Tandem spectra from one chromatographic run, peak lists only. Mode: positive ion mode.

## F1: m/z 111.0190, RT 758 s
Major (above 20% of base peak): 83.9937	88.0029	97.0084	98.0022	100.0126	102.9605	106.0136. Minor (below 20%): 88.9893	101.0119	109.0182.

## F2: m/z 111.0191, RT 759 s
Major (above 20% of base peak): 78.9971	88.0027	97.0070	100.0097	109.0177. Minor (below 20%): 88.9998	93.9991	97.9973	101.0115	106.0078	109.0024.

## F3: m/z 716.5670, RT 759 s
Major (above 20% of base peak): 184.0717	264.2663	536.4987	698.5562. Minor (below 20%): 124.9997	185.0721	252.2675	253.2757	282.2789	478.4980	506.5080	518.4965	537.4974	573.4860	575.4949	699.5648	713.4415	716.5591.

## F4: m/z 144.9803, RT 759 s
Major (above 20% of base peak): 121.9644	131.9606	144.9809. Minor (below 20%): 104.0443	115.9635	119.9789	123.9399	123.9619	126.9665	127.9725	133.9566.

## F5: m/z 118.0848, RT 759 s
Major (above 20% of base peak): 118.0844. Minor (below 20%): 74.9363	95.9408	104.9337.

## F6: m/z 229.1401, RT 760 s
Major (above 20% of base peak): 229.1407. Minor (below 20%): 119.9720	124.0774	145.9551	149.0693	187.9800	188.9716	191.1972	211.1249.

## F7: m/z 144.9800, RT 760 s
Major (above 20% of base peak): 121.9645	131.9572	144.9810. Minor (below 20%): 85.0374	86.0059	116.9478	117.9525	117.9698	122.9660	123.9258	123.9697	127.9689.

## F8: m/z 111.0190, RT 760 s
Major (above 20% of base peak): 83.9984	88.0036	97.0092	100.0121	106.0122. Minor (below 20%): 78.9980	89.0001	96.9879	101.0110.

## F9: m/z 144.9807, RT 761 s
Major (above 20% of base peak): 121.9639	131.9607	144.9798. Minor (below 20%): 85.0389	93.9535	95.9501	104.0452	117.9776	122.9632	123.9314	123.9684	126.9654	134.9561.

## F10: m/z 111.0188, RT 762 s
Major (above 20% of base peak): 78.9966	83.9971	88.0032	89.0014	97.0088	98.0051. Minor (below 20%): 79.0520	79.9992	83.9829	91.0076	98.9957	100.0107.

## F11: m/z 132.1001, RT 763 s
Major (above 20% of base peak): 86.0935	88.0052	132.1000. Minor (below 20%): 97.0059	100.0137	101.0114	106.0169	110.0127	110.1213	121.9667.

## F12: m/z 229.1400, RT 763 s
Major (above 20% of base peak): 229.1412. Minor (below 20%): 145.9558	149.0689	163.9447	167.0648	174.0275	184.8798	186.9800	187.9815	188.9104	188.9809	211.1234.

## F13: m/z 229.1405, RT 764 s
Major (above 20% of base peak): 229.1390. Minor (below 20%): 117.9624	128.0635	138.0269	145.9418	147.0941	148.0870	153.0483	185.8937	187.9821	188.9728	190.0942	211.1212.

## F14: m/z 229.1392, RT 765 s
Major (above 20% of base peak): 229.1390. Minor (below 20%): 119.9727	121.9699	130.0803	131.0868	142.9891	144.9848	147.9519	148.1045	163.9629	186.9819	188.9767	211.1239.

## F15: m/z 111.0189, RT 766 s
Major (above 20% of base peak): 78.9975	88.0030	97.0091	109.0180. Minor (below 20%): 82.8934	100.0174	101.0084	111.0165.

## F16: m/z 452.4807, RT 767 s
Major (above 20% of base peak): 452.4828. Minor (below 20%): 90.9742	95.0478	120.9657	164.9681	184.0311	184.0705	200.2021	211.0829	213.1493	228.2259	239.2401	253.0354	273.2935	297.8590	422.8047	450.2582	450.3602.

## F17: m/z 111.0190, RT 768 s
Major (above 20% of base peak): 88.0033	91.0032	97.0081	109.0219	111.0194. Minor (below 20%): 78.9989	97.9929	100.0110.

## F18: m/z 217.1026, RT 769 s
Major (above 20% of base peak): 217.1039. Minor (below 20%): 92.9045	110.0762	117.9779	124.0918	133.9235	135.9155	151.9409	153.9326	154.9231	158.0778	174.9506	176.9527	184.9938	200.1235	201.1030.

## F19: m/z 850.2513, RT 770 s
Major (above 20% of base peak): 207.0303	223.0625	266.9972	281.0473	285.0055	299.0612	355.0698	356.0753	357.0674	359.0272	371.1000	372.1036	373.0962	429.0902	445.1227	446.1213	808.0040	850.2478.

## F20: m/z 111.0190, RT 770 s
Major (above 20% of base peak): 78.9980	88.0001	89.0009	97.0088	98.9942	108.8756. Minor (below 20%): 91.0019	99.9280	106.0107.

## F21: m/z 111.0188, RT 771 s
Major (above 20% of base peak): 79.0014	88.0033	97.0086	109.0174. Minor (below 20%): 89.0016	89.9512	97.0983	98.0070	100.0065	106.0142.

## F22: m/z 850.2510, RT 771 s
Major (above 20% of base peak): 207.0287	223.0612	281.0474	285.0076	299.0623	355.0682	356.0710	359.0247	371.0999	445.1208	808.0048. Minor (below 20%): 149.0413	357.0726	372.0968	430.0894	446.1274	817.2062	850.2466.

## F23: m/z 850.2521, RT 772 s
Major (above 20% of base peak): 223.0605	225.0388	281.0532	285.0097	355.0676	356.0671	357.0674	359.0256	371.0983	372.0998	429.0821	445.1171	807.9973	848.6647	850.2476. Minor (below 20%): 341.0133	360.0359	815.2210.

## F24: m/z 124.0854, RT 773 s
Major (above 20% of base peak): 124.0855. Minor (below 20%): 83.0569	96.0421	107.0591	115.9637.

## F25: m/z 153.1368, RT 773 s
Major (above 20% of base peak): 153.1377. Minor (below 20%): 111.0617	126.0232	135.0534	137.0950.

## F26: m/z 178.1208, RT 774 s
Major (above 20% of base peak): 178.1216. Minor (below 20%): 112.9102	135.0688	149.9297	151.1181	153.9253.

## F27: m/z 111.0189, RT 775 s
Major (above 20% of base peak): 78.9974	88.0030	89.0013	97.0078	97.9987. Minor (below 20%): 106.0086	109.0168	111.0219.

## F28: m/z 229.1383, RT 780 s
Major (above 20% of base peak): 145.9509	229.1403. Minor (below 20%): 119.9716	129.9655	131.0612	147.9506	148.0826	149.0672	163.9570	165.9619	186.9852	189.1114	190.0929	202.1316	211.1266	212.2360.

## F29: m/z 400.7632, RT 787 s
Major (above 20% of base peak): 184.0719	185.0716	372.2496	372.7411	380.2457	381.2364	389.2604	389.7582	390.2537	390.7483. Minor (below 20%): 113.0954	257.9936	264.2589	300.1651	377.2301	378.7744	380.7607	390.2202.

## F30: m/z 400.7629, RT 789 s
Major (above 20% of base peak): 184.0726	371.2440	372.2442	380.7505	389.2579	389.7590. Minor (below 20%): 121.1029	220.0238	248.0632	292.0870	294.1610	380.1983	380.2542	380.3182	381.2508	390.2495	391.2581	398.2037.

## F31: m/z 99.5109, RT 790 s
Major (above 20% of base peak): 78.9979	88.0021	97.0073	98.0013. Minor (below 20%): 89.0043	94.9432.

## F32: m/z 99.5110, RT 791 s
Major (above 20% of base peak): 87.9044	88.0032	88.9998	92.9132	97.0080	98.0078. Minor (below 20%): 78.9964	91.0045.

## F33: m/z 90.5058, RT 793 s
Major (above 20% of base peak): 88.0034. Minor (below 20%): 78.9982	83.9933.

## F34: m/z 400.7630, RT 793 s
Major (above 20% of base peak): 184.0717	371.2391	371.7466	378.7565	380.2521	381.2480	387.7490	389.2550	389.7586	390.2558. Minor (below 20%): 121.1005	124.9958	264.2613	293.1514	302.1778	370.2419	390.7516	399.2593.

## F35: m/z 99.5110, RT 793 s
Major (above 20% of base peak): 88.0032	97.0069	98.0093. Minor (below 20%): 74.9381	78.9951	79.9875	83.9953	88.9981	91.0028.

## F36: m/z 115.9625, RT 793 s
Major (above 20% of base peak): 74.9364	115.9626. Minor (below 20%): 92.9450	98.9590	102.9401	110.9617.

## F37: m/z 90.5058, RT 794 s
Major (above 20% of base peak): 78.9977	88.0036. Minor (below 20%): 83.9969	84.9973	88.9997.

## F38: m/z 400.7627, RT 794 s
Major (above 20% of base peak): 184.0717	371.2427	372.2460	380.2497	389.2547	389.7549	390.2515. Minor (below 20%): 86.0941	293.1505	294.1521	371.7426	372.7486	378.7462	380.7534	381.2503	388.2553	390.7440	391.2574.

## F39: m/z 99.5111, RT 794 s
Major (above 20% of base peak): 78.9976	88.0038	89.0028	97.0085	98.0021. Minor (below 20%): 74.9367	79.9949	83.9932	84.9464	87.0026	93.0005	96.0090.

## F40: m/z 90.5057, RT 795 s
Major (above 20% of base peak): 78.9981	88.0035. Minor (below 20%): 75.8797	79.0190	83.9939	88.0727	89.0018.

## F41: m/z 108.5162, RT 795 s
Major (above 20% of base peak): 98.0122. Minor (below 20%): 80.9362	86.0060	89.0068	94.0109.

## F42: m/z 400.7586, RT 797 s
Major (above 20% of base peak): 184.0725	371.2457	371.7465	372.2449	380.2531	380.7495	389.2563	389.7613	390.2610	390.7525. Minor (below 20%): 185.0764	215.9564	294.1559	372.7408	378.7521	379.2516	381.2487	391.2577.

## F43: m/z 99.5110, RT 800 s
Major (above 20% of base peak): 87.0026	88.0038	89.0034	96.0087	97.0085	98.0064. Minor (below 20%): 74.9391	77.9989	78.9993	79.9959	83.9939	84.9931	91.0086	91.9633	93.9921	97.0294.

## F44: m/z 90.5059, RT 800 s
Major (above 20% of base peak): 77.9975	78.9981	87.0024	88.0028. Minor (below 20%): 79.0161	79.9925	82.9959	83.9963	88.0235.

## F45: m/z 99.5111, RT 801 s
Major (above 20% of base peak): 77.9965	78.9977	87.0027	88.0026	96.0070	97.0081	98.0057. Minor (below 20%): 79.9963	82.9985	83.9932	88.0695	89.0013	91.0097	93.0002	97.0274.

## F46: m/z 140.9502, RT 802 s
Major (above 20% of base peak): 97.9676	98.9724	126.9716	128.9604	140.9503. Minor (below 20%): 95.9689	96.9695	97.0626	99.0238	113.9613	116.9849	117.0335	117.9429	117.9643	118.9672	119.9444	121.9520	131.9707.

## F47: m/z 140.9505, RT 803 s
Major (above 20% of base peak): 97.9674	98.9740	113.9630	116.9807	140.9494. Minor (below 20%): 84.9591	95.9753	96.9926	111.9705	112.9396	113.9066	118.9402	118.9666	126.9670	127.9364	128.9326	128.9596	134.9907.

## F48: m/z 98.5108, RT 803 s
Major (above 20% of base peak): 77.9972	87.0036	88.0030	89.0022	96.0078	97.0081. Minor (below 20%): 74.9308	78.9951	81.9641	82.9944	83.9964	90.9454	93.0035.

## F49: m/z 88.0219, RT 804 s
Major (above 20% of base peak): 76.9998	77.9978	81.9961	85.0060	86.0038.

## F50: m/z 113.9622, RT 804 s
Major (above 20% of base peak): 113.9622. Minor (below 20%): 80.9951	84.9594	88.9989	89.9509	90.0006	90.9468	93.9551	99.0058	99.9940	100.0112	100.9424	102.0110	102.9525	107.9594	108.9605	108.9977	111.0144.

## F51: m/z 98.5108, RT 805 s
Major (above 20% of base peak): 77.9984	87.0025	88.0024	96.0088	97.0082. Minor (below 20%): 77.0032	78.9984	82.9946	83.9158	86.0060	87.0745	89.0045.

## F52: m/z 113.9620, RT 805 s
Major (above 20% of base peak): 113.9624. Minor (below 20%): 80.9956	81.9939	84.9618	88.0050	89.9998	90.9471	93.0064	99.0037	100.9415	102.9413	108.0110	109.0374	110.0116	110.9949.

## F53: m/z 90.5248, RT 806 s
Major (above 20% of base peak): 77.9977	87.0035	88.0026. Minor (below 20%): 78.9973	79.0153	82.9955	83.9959	88.0210	88.9992.

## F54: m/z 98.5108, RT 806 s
Major (above 20% of base peak): 87.0024	88.0027	96.0080. Minor (below 20%): 77.9987	78.9989	79.0167	85.9831	86.0033	90.9452	95.0074	96.9766	97.0070.

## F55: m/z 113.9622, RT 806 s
Major (above 20% of base peak): 90.9454	113.9619. Minor (below 20%): 90.0014	91.9552	93.9443	99.0052	100.9415	103.0079	103.9458	105.9397	110.0247.

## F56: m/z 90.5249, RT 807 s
Major (above 20% of base peak): 77.9977	87.0029. Minor (below 20%): 78.9992	79.0166	82.9959	83.9944	88.0023	88.0217	89.0013.

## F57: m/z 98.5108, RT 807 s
Major (above 20% of base peak): 77.9977	87.0027	96.0073. Minor (below 20%): 77.0003	78.9986	82.9947	86.0043	88.0035	89.0057	90.0067	90.9473	95.0081.

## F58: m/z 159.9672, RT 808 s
Major (above 20% of base peak): 98.9732	115.9763	128.9497	141.9594	153.9520. Minor (below 20%): 97.9670	100.9406	101.0042	113.9632	114.9717	116.9811	117.9290	118.9405	128.0575	128.9288	131.9329	135.9415	136.9502.

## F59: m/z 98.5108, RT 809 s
Major (above 20% of base peak): 77.9979	87.0034	96.0070. Minor (below 20%): 82.9971	86.0042	88.0015	88.9443	89.0037	90.9463	95.0088	97.0067.

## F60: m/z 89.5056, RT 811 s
Major (above 20% of base peak): 77.9977	87.0030. Minor (below 20%): 82.9954	86.0057	88.0046.

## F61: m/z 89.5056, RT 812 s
Major (above 20% of base peak): 77.9978	87.0029. Minor (below 20%): 82.9963	86.0059	88.0036.

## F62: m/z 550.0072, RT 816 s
Major (above 20% of base peak): 115.9581	526.9904	527.4934. Minor (below 20%): 113.9666	133.9687	184.9479	250.9093	321.9287	431.9485	470.9847	517.9810	525.9967	527.9908	528.4949	528.9850	536.9969	538.4979	543.9625.

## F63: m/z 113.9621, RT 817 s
Major (above 20% of base peak): 113.9620. Minor (below 20%): 80.9940	85.0656	90.0018	90.9463	93.0246	99.0235	100.9419	102.0085	106.9628	108.9564	109.0183	111.0141.

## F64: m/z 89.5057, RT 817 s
Major (above 20% of base peak): 77.9976	87.0030. Minor (below 20%): 77.0015	82.9954	86.0058.

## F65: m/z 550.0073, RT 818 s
Major (above 20% of base peak): 115.9582	526.9929	527.4919. Minor (below 20%): 95.0096	133.9688	320.9163	321.9274	341.9349	433.9411	452.9386	470.9871	508.9838	517.9855	525.9974	526.5001	527.9932	538.5002	538.9993.

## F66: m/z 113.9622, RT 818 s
Major (above 20% of base peak): 113.9620. Minor (below 20%): 81.9953	89.9629	90.9468	98.9667	99.0036	99.9563	100.9423	102.0109	108.9565.

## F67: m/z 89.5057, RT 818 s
Major (above 20% of base peak): 77.9980	87.0031. Minor (below 20%): 77.0005	82.9955	86.0051.

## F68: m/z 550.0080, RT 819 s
Major (above 20% of base peak): 115.9580	526.9923	527.4923. Minor (below 20%): 131.9730	133.9673	525.9888	526.5033	527.9902	537.9976	538.4964	539.0010	539.4938.

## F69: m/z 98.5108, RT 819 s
Major (above 20% of base peak): 77.9980	87.0031	96.0086. Minor (below 20%): 77.0003	82.0009	82.9962	86.0049	86.0251	88.0042	90.0075	96.9999.

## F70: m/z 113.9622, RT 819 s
Major (above 20% of base peak): 113.9624. Minor (below 20%): 89.9632	90.0007	90.9247	90.9467	90.9970	99.0040	99.9451	100.9423	101.0063	101.9414	108.9567	111.9921.

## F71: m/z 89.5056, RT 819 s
Major (above 20% of base peak): 77.9982	87.0031. Minor (below 20%): 82.9958	86.0055.

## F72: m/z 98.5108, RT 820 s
Major (above 20% of base peak): 77.9977	87.0030	96.0084. Minor (below 20%): 77.0023	79.0000	82.9960	86.0038	88.0045	90.0059	90.9452	97.0086.

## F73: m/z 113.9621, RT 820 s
Major (above 20% of base peak): 90.9463	113.9617. Minor (below 20%): 80.0895	80.9536	83.0488	89.9616	91.0002	99.0051	100.0051	100.9200	100.9415	102.0087	108.9552	109.0229	109.9587	111.0129	111.0229.

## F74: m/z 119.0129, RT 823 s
Major (above 20% of base peak): 74.9499	85.0067	94.9431	97.9674	108.0122	111.9660	113.9613	119.0121. Minor (below 20%): 90.9008	100.9347	110.9772	115.9620.

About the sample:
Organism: Mus musculus
MS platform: maXis
Health: autism spectrum disorder model
Project: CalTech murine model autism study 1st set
